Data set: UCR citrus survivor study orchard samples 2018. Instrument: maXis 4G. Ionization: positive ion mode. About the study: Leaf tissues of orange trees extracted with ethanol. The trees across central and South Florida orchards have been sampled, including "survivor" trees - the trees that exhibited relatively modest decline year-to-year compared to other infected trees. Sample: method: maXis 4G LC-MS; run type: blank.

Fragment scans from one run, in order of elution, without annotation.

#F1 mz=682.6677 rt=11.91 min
121.0995	16
123.0810	18
250.2515	19
262.2535	17
267.1157	17
280.2644	19
316.2785	16
410.3923	19
680.6862	18
682.6740	100

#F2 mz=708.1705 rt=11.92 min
184.0731	100
193.0826	8
294.3102	12
579.9821	9
690.6448	8
691.5986	22
692.6019	11
706.5309	12
706.6669	11
708.1637	26

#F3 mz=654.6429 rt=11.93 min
123.0431	13
123.0814	10
282.2846	11
633.6495	10
634.6461	13
637.5431	18
638.5425	13
651.6465	12
652.6580	55
654.6419	100

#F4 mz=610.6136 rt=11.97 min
293.1915	19
294.3172	21
335.1787	27
336.3694	19
340.3260	23
354.3765	35
368.3876	31
369.3923	20
608.5967	83
610.6081	100

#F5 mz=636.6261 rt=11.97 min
81.0692	28
236.2408	16
237.2312	16
249.2399	13
298.3282	12
311.2972	12
382.4007	19
633.1438	13
634.6169	29
636.6335	100

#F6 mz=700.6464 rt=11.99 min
184.0733	100
207.0319	21
225.0435	34
267.0010	18
355.0716	23
371.0976	35
372.1116	18
445.1242	25
697.6773	24
698.6729	34

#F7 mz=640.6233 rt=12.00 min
82.0657	12
115.0822	11
151.1501	13
364.3878	13
620.6475	15
636.6297	11
637.6386	24
638.3896	19
638.6401	21
640.6260	100

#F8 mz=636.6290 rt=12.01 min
95.0827	29
139.1148	50
173.1534	26
197.0728	30
264.2724	30
278.2823	27
369.3510	35
395.4062	29
634.6218	27
636.6332	100

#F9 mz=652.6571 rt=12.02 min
250.2548	16
264.2694	58
280.2651	18
282.2821	56
284.2986	18
286.2768	25
407.3085	19
636.5919	16
650.6398	62
652.6588	100

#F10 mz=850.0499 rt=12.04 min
179.0068	6
184.0749	20
185.0771	16
445.1261	7
606.6136	6
675.9657	8
808.0017	100
808.9966	11
847.5392	7
850.0528	13

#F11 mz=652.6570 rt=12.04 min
123.1194	22
250.2574	39
264.2668	45
282.2799	38
283.2808	26
284.2970	27
298.2791	25
378.4172	25
650.6495	46
652.6598	100

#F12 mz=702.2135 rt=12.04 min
184.0726	100
197.0782	9
223.0609	12
285.0041	11
298.2715	14
316.2874	20
355.0772	15
371.0996	16
429.0928	9
700.6394	27

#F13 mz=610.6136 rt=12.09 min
282.2797	22
324.3380	25
336.3658	26
355.0708	18
368.3854	52
592.5947	24
593.5951	18
607.4473	19
608.5829	29
610.6205	100

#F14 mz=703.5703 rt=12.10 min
109.1035	13
184.0732	100
185.0870	15
298.2771	13
299.0617	18
316.2891	13
371.1032	22
372.1096	14
700.6470	22
701.6462	17

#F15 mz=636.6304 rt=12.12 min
123.0989	48
236.2378	34
250.2509	55
256.2608	26
282.2731	26
364.3911	26
368.3840	45
382.3961	28
620.6337	35
636.6368	100

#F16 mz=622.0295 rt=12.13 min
149.1345	9
245.9367	9
248.9796	8
264.2677	13
282.2773	9
331.9548	8
350.3778	12
540.0140	11
604.6036	12
622.0308	100

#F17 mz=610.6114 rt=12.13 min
232.9039	17
256.2605	15
266.2846	17
336.3591	32
341.3695	25
351.3896	17
364.3914	25
592.6180	17
608.5923	26
610.6190	100

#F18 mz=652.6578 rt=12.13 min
171.0164	24
250.2588	44
264.2660	48
282.2776	55
284.2968	25
394.4042	20
396.4158	22
632.6263	31
650.6443	91
652.6645	100

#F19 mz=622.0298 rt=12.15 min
236.2389	11
254.2507	8
264.2730	10
311.2909	10
312.2931	11
340.3628	19
368.3916	9
540.0052	9
604.6035	14
622.0262	100

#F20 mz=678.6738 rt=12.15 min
177.0934	57
264.2684	100
265.2689	85
266.2486	66
280.2637	77
282.2839	61
292.3032	59
378.4090	55
644.6375	65
675.5305	90

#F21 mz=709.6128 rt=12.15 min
263.1382	22
268.2616	27
280.2706	24
294.3177	23
379.3170	32
404.3586	22
691.5927	66
692.5920	39
707.1774	100
709.6101	92

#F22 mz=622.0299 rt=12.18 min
195.1004	8
236.2366	11
264.2692	10
274.9352	8
311.2962	14
340.3648	8
368.3922	10
540.0101	8
604.6109	20
622.0302	100

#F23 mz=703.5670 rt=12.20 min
124.9990	15
184.0735	100
207.0367	10
223.0917	8
281.0489	15
316.2812	12
357.0674	13
700.6521	15
701.3753	10
703.5682	16

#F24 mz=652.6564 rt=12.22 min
254.2521	15
264.2686	43
282.2807	21
378.4096	16
396.4236	16
632.6210	14
634.6384	13
649.6396	15
650.6475	35
652.6549	100

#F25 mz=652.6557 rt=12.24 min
137.0104	15
207.2091	15
264.2691	59
266.2848	22
280.2654	18
368.3900	21
632.6393	19
634.6376	20
650.6439	56
652.6565	100

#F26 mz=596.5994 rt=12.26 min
83.0854	14
123.0426	15
200.0686	10
277.1751	11
312.3343	16
350.3767	15
507.4162	15
578.5880	13
594.5892	11
596.6035	100

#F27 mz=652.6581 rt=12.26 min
250.2543	28
264.2656	24
282.2803	39
283.2773	22
378.4136	24
396.4192	28
397.4191	21
407.2090	20
650.6366	89
652.6552	100

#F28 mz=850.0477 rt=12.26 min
412.1677	9
549.4898	10
577.5182	9
807.9996	100
808.9977	19
810.0166	8
845.7069	9
846.7535	9
847.6906	8
850.0403	16

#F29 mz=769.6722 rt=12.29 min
164.9853	11
165.9868	12
179.0009	45
180.9785	21
194.9942	14
195.9947	13
197.0112	18
229.0000	15
767.7682	11
769.6733	100

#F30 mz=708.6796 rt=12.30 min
123.1136	21
184.0747	90
310.3268	22
314.3076	34
379.3173	38
691.6041	100
692.6056	61
706.4988	25
707.1731	48
708.6817	42

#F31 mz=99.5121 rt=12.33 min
79.0002	11
79.9997	19
88.0050	67
89.0015	6
97.0084	100
98.0004	37

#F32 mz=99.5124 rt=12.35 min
77.9952	5
79.9949	9
84.9914	11
86.9409	10
88.0044	19
97.0098	100
98.0070	29

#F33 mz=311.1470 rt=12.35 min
123.0397	41
137.0580	41
170.0206	19
181.0940	20
193.0793	21
197.1127	19
198.9693	18
309.1314	27
309.1533	21
311.1507	100

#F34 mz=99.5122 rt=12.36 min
76.9223	10
79.0002	38
84.9450	12
88.0028	81
89.0003	22
97.0081	100
98.0096	31

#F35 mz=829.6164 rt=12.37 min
184.0748	16
197.0759	5
262.2538	4
321.2466	5
337.2754	4
531.3677	26
532.3717	6
827.6761	7
827.7833	6
829.6229	100

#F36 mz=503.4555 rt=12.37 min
85.1011	3
126.0247	3
127.0393	3
181.0513	4
183.1705	3
235.1291	3
265.1738	3
501.2622	6
501.3708	4
503.4557	100

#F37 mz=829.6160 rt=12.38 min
184.0730	8
263.2338	4
321.2375	4
531.3664	12
532.3746	5
657.5020	7
658.4971	4
827.6188	4
827.6705	3
829.6157	100

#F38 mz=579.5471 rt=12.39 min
280.2579	15
282.2779	58
283.2816	17
295.2798	15
296.2543	14
297.2970	15
310.3076	22
324.2903	77
325.2968	15
579.5447	100

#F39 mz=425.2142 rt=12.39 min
123.0410	15
177.0848	24
219.0945	10
235.1309	14
237.1142	14
365.0593	11
423.1625	17
423.1989	28
423.2364	33
425.2175	100

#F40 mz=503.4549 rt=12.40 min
123.0420	7
126.0226	3
133.0943	4
195.1008	4
199.1369	4
237.1165	4
396.7807	4
401.7923	4
501.2773	7
503.4549	100

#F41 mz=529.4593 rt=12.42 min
112.0813	6
140.9795	5
143.1161	4
158.9665	6
247.2576	5
367.2415	6
431.3645	5
513.3912	5
527.4465	6
529.4609	100

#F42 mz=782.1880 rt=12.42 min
223.0652	15
225.0436	10
299.0611	10
301.0593	9
371.1028	12
372.1032	10
373.0938	19
374.0968	13
445.1217	8
782.1908	100

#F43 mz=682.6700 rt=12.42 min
254.2473	25
264.2697	24
268.2643	28
283.2836	32
297.2838	25
314.3066	35
424.4148	32
438.4289	26
680.6661	75
682.6679	100

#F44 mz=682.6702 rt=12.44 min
250.2539	10
264.2609	15
280.2619	12
286.2749	10
294.2795	9
298.2716	10
316.2835	9
679.6796	13
680.6633	26
682.6716	100

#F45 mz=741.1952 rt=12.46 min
147.0661	24
149.0453	20
225.0420	22
239.0967	22
281.0518	37
299.0614	100
300.0623	24
359.0301	26
429.0909	25
503.1064	30

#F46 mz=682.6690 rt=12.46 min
109.0994	14
264.2728	15
265.2744	21
268.2631	14
282.2834	17
283.2896	16
298.2769	15
314.3047	15
680.6772	17
682.6656	100

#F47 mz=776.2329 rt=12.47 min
223.0630	40
225.0447	44
266.9974	34
281.0513	48
285.0095	45
299.0630	63
355.0695	85
359.0273	41
371.1019	100
445.1190	42

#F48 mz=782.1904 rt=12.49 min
223.0643	11
225.0450	16
267.0022	23
301.0608	17
355.0685	13
361.0287	13
371.1141	18
373.0938	20
447.1234	17
782.1868	100

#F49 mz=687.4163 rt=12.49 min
316.2823	12
407.3038	12
674.6801	9
683.6747	12
684.6080	13
684.6556	22
685.4434	16
685.4793	10
685.6577	10
687.4176	100

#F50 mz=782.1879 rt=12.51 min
184.0713	14
281.0475	16
356.0773	13
360.0324	14
371.0982	15
372.1046	19
373.0958	15
374.0988	12
447.1167	13
782.1922	100

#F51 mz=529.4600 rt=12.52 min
105.0026	20
123.0413	17
131.0699	12
137.0567	16
139.1136	12
341.1445	12
471.3905	12
526.5153	19
527.2436	19
529.4562	100

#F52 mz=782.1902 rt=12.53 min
124.0894	15
184.0710	22
185.0857	15
223.0676	19
267.0228	15
307.1574	21
357.0617	15
367.1718	17
779.6002	17
782.1868	100

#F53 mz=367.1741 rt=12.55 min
99.0818	23
137.0572	59
149.1356	20
164.0671	20
228.0545	22
237.1081	65
305.2061	23
309.1688	23
365.1955	75
367.1708	100

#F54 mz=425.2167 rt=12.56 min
85.0659	19
123.0435	53
175.1045	16
179.0708	23
226.1023	17
237.1129	20
329.3250	18
423.2103	74
423.3416	17
425.2122	100

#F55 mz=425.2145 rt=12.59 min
123.0391	37
137.0583	46
181.0815	21
195.0976	25
237.1092	51
242.2807	24
295.1498	40
423.1993	43
423.2402	21
425.2173	100

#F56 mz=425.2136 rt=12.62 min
83.0074	63
123.0432	100
209.0821	69
237.1086	60
295.1150	63
365.1546	76
408.3839	88
423.1595	59
423.1946	100
423.2408	75

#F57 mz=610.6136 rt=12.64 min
81.0691	12
109.0996	15
123.0414	18
250.2489	10
351.3949	12
382.3952	12
592.5915	13
593.6090	16
608.5951	13
610.6151	100

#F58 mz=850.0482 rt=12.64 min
245.9397	18
267.1257	15
299.9342	16
315.9462	14
329.1713	18
359.1696	14
807.9939	100
808.9954	16
847.6965	23
850.0448	20

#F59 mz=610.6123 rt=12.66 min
123.1172	17
278.2872	22
350.3735	23
590.5780	18
592.5969	21
594.6010	19
607.7114	18
608.3466	19
608.6053	32
610.6055	100

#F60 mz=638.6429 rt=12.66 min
236.2482	26
250.2538	25
264.2670	29
354.3755	17
372.3421	16
618.6244	25
619.6313	15
620.6395	16
636.6301	74
638.6365	100

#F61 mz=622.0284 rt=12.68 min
236.2373	40
254.2496	17
264.2670	26
294.3203	15
311.2911	18
340.3580	39
368.3887	32
369.3958	15
604.6053	24
622.0328	100

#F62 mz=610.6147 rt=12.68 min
123.1133	11
322.3395	17
336.3715	14
350.3732	22
354.3727	14
368.3870	12
592.5919	13
607.7103	11
608.6094	17
610.6146	100

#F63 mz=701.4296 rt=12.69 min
184.0715	15
223.0642	10
225.0436	11
266.9987	10
299.0619	17
355.0685	14
371.1027	30
445.1196	10
698.6664	9
701.4330	100

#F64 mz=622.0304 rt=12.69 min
212.9144	18
236.2367	43
254.2495	13
264.2667	21
311.2992	18
340.3637	26
350.3782	20
368.3891	14
606.6182	17
622.0313	100

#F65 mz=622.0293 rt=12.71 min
236.2393	29
237.2441	9
254.2457	11
264.2706	12
350.3817	12
368.3918	16
540.0012	9
604.6086	13
605.6086	11
622.0305	100

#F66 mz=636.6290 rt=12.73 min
135.1177	19
149.1299	18
250.2517	43
254.2495	21
268.2670	20
284.2943	26
383.4046	25
634.1491	17
634.6315	23
636.6332	100

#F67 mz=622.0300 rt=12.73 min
236.2390	34
272.2617	10
340.3589	11
350.3764	15
368.3893	43
540.0017	11
558.0174	9
604.6000	15
618.6019	9
622.0337	100

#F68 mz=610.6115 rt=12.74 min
197.0779	16
221.1205	24
283.2776	16
336.3612	19
354.3745	22
364.3906	14
382.4089	15
590.5680	18
593.5936	14
610.6145	100

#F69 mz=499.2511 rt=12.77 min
137.0607	27
154.0117	24
193.0812	44
195.0965	49
217.0504	22
369.1899	26
380.3667	23
497.2515	55
497.2885	34
499.2540	100

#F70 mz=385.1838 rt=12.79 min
121.0602	13
122.0325	13
123.0403	36
179.0756	20
209.0760	19
253.1030	22
317.2084	16
383.1777	42
383.2202	29
385.1850	100

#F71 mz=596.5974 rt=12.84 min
251.1336	12
256.2653	10
284.2952	19
312.3264	17
322.3487	23
340.3594	26
350.3760	13
368.3902	22
578.5815	12
596.6032	100

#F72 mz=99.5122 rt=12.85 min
78.9989	41
82.0639	20
83.9978	18
88.0046	41
97.0094	100
98.0068	47

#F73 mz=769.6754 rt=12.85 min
164.9852	15
179.0004	66
180.9793	32
194.9960	34
195.9993	17
196.9742	16
197.0094	25
214.9849	24
229.0044	30
769.6739	100

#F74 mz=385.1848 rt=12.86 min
121.0590	43
123.0409	44
137.0569	61
181.0805	36
215.0584	39
255.1185	61
311.1472	42
338.3448	57
383.1735	100
383.3194	47

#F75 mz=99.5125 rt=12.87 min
78.9971	21
82.0323	10
83.9967	19
88.0035	100
88.0464	13
89.0037	20
93.0560	9
94.0007	12
97.0083	75
98.0085	33

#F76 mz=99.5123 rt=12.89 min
78.9993	12
83.9987	6
84.9916	15
88.0040	43
89.0026	20
93.0038	11
97.0086	100
98.0085	24

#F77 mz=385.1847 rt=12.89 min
123.0354	14
137.0563	42
165.0512	17
211.0964	17
237.1147	20
255.1202	51
383.1681	17
383.2060	22
383.2992	26
385.1843	100

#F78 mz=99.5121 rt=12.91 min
79.0010	33
79.9965	20
83.9975	21
88.0048	69
91.0051	9
93.0636	7
97.0092	100
98.0050	24

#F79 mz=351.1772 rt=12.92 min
122.9941	22
165.0737	16
175.0746	17
175.1098	18
181.1127	18
219.1070	16
292.1255	24
309.0972	26
349.1942	59
351.1769	100

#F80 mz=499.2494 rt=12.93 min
121.0289	17
123.0405	38
181.0793	18
209.0829	27
367.1751	16
369.1944	17
496.2644	40
497.2325	34
497.2809	29
499.2521	100

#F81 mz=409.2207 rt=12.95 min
123.0410	23
179.1047	23
237.1107	34
256.2151	18
291.1219	23
333.1740	17
349.1702	21
407.2050	53
407.2466	47
409.2183	100

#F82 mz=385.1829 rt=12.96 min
123.0406	48
181.0813	23
195.1024	27
197.0750	52
236.1021	21
255.1217	51
383.1698	33
383.1971	50
383.3141	31
385.1847	100

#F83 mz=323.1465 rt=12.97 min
193.0846	25
207.1411	10
209.0829	10
235.1293	19
237.1048	10
239.2609	10
265.1043	17
307.1873	10
321.2400	21
323.1510	100

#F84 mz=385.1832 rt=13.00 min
121.0677	18
123.0423	41
137.0570	29
179.0679	20
195.0970	22
253.0947	20
339.1382	17
383.1744	60
383.2071	45
385.1872	100

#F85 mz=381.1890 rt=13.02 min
123.0404	15
137.0562	14
177.0871	13
195.0990	15
209.0781	11
290.0983	12
295.1507	13
379.1758	17
379.2030	17
381.1859	100

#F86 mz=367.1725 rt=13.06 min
101.0595	21
121.0699	32
123.0381	32
135.1151	38
137.0551	27
179.0729	33
197.0793	31
237.0738	26
365.1978	70
367.1691	100

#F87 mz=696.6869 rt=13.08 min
264.2674	13
282.2760	22
298.2709	11
300.2938	25
310.3072	16
311.2999	28
312.2879	12
694.6292	21
694.6762	42
696.6804	100

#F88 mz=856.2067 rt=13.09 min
223.0688	11
301.0597	10
355.0696	17
356.0654	11
357.0708	19
361.0269	11
371.1026	18
372.1039	18
373.1019	33
856.2076	100

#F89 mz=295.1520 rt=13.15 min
116.9718	19
123.0438	32
198.1801	15
225.1008	13
235.1228	25
237.1122	36
279.0820	13
293.1337	25
293.1733	31
295.1546	100

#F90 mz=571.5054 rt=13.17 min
123.0471	3
163.0713	3
178.0968	4
211.0966	3
568.5718	6
569.2853	4
569.3207	4
569.4188	3
569.4894	8
571.5069	100

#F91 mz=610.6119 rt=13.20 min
123.0428	9
282.2798	15
325.1571	9
350.3742	17
371.1070	9
382.4085	11
592.6187	10
607.5782	10
608.5859	22
610.6152	100

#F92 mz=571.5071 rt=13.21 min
137.0611	16
179.0663	15
237.1131	19
312.3279	13
568.3318	14
568.5514	14
569.2921	15
569.4826	28
569.5865	16
571.5056	100

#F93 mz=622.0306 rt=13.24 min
236.2395	41
254.2506	12
264.2690	19
311.2925	17
340.3593	18
350.3786	36
368.3906	16
604.6052	12
606.6163	15
622.0320	100

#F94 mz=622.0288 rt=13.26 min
236.2368	47
264.2691	25
311.2979	24
320.3303	19
340.3567	23
350.3836	56
368.3972	21
540.0090	19
606.6111	26
622.0298	100

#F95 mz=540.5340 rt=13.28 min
256.2634	16
257.2725	10
281.2940	20
282.2771	48
283.2834	20
284.2662	9
284.2934	13
311.2966	27
538.5552	10
540.5394	100

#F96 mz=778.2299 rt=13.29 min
223.0657	100
225.0420	46
267.0003	46
285.0085	33
299.0631	80
355.0683	63
356.0677	50
371.1049	93
372.0989	52
445.1199	70

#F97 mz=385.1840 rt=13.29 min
84.0844	27
137.0551	36
183.0647	80
197.0791	35
237.1526	30
255.1158	82
309.1277	24
383.1689	98
383.2073	67
385.1893	100

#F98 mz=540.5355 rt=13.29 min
256.2619	48
282.2765	56
283.2542	15
283.2831	45
284.2968	19
293.1076	14
311.2980	28
537.5420	27
538.5372	17
540.5295	100

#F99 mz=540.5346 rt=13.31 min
223.0912	8
256.2617	28
257.2651	18
282.2784	37
283.2874	9
284.2945	15
299.3043	10
311.2915	14
538.5215	9
540.5382	100

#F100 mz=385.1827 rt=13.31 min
121.0625	22
137.0567	100
138.0672	19
168.0727	16
179.0725	24
208.1346	15
251.1255	15
255.1216	36
383.2035	52
385.1833	94

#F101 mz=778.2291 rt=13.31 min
225.0408	32
264.2686	35
285.0143	37
299.0596	72
355.0722	85
356.0724	32
371.1014	100
372.0898	31
445.1263	33
693.9996	37

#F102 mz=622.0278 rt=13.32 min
236.2378	33
264.2714	19
266.2834	12
309.3278	12
340.3575	44
368.3897	18
540.0095	23
604.6125	17
606.6157	19
622.0289	100

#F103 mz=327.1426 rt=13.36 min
123.0396	31
125.0196	22
126.0258	36
197.0819	52
245.8805	21
263.8812	21
265.1434	24
323.0731	24
325.1596	100
327.1452	58

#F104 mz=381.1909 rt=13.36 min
123.0432	24
209.0772	11
267.1216	9
276.8754	9
319.1439	9
351.1982	13
379.1855	16
379.2338	18
379.2761	11
381.1862	100

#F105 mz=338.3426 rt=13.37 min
125.0967	14
128.1082	9
139.1123	9
181.0864	10
195.0635	9
303.2965	14
304.3210	9
321.3179	14
322.3147	10
338.3446	100

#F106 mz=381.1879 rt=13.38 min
123.0422	61
137.0568	75
181.0806	60
208.0710	52
209.0738	62
251.1300	68
253.1051	70
269.1366	52
379.1699	100
379.2139	73

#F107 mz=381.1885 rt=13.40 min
121.0608	21
123.0426	22
137.0929	17
196.1042	15
235.1337	23
321.1595	15
324.1490	21
379.1690	38
379.2094	49
381.1909	100

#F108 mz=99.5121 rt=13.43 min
78.9987	22
83.9980	38
88.0053	49
97.0075	100

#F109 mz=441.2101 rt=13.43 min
123.0421	41
151.0745	19
178.0943	17
193.0794	21
195.0996	39
197.0770	34
251.1353	22
255.1219	28
439.1988	41
441.2113	100

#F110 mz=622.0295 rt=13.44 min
236.2373	36
264.2700	17
282.2696	11
340.3648	25
350.3750	20
368.3894	17
605.6000	13
619.4761	12
620.4290	13
622.0292	100

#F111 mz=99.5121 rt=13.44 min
78.9999	55
79.0151	14
83.9954	15
89.0010	54
93.0069	31
97.0099	100
97.0295	22
98.0106	14

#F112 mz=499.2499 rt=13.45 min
95.0834	32
123.0399	57
125.0225	35
235.1332	28
239.0898	29
363.2286	29
496.2131	29
497.2337	43
497.2775	100
499.2550	76

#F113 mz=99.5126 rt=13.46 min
88.0045	100
89.0031	47
97.0099	82
98.0075	12

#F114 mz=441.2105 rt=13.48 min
139.0742	19
179.0704	26
179.1026	30
197.0833	26
251.1256	37
253.1066	29
255.1189	29
439.2246	73
439.2812	30
441.2122	100

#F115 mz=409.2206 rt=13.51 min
109.1052	39
179.0658	48
181.0811	42
195.1040	48
222.1326	45
255.1423	37
347.1824	38
351.1823	50
407.2359	100
407.2742	56

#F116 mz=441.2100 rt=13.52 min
123.0421	46
137.0599	33
164.0809	20
197.0772	16
237.1066	19
253.1458	16
255.1230	19
439.1874	29
439.2317	49
441.2120	100

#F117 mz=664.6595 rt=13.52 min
250.2540	36
264.2686	100
282.2816	43
292.3068	24
300.2895	26
311.2961	34
646.6522	50
648.6354	26
662.6492	30
664.6665	78

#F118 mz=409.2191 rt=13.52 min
124.0439	17
137.0611	40
179.0710	22
195.1024	18
209.0836	27
223.0971	19
249.1298	22
407.2079	100
407.2775	21
409.2161	78
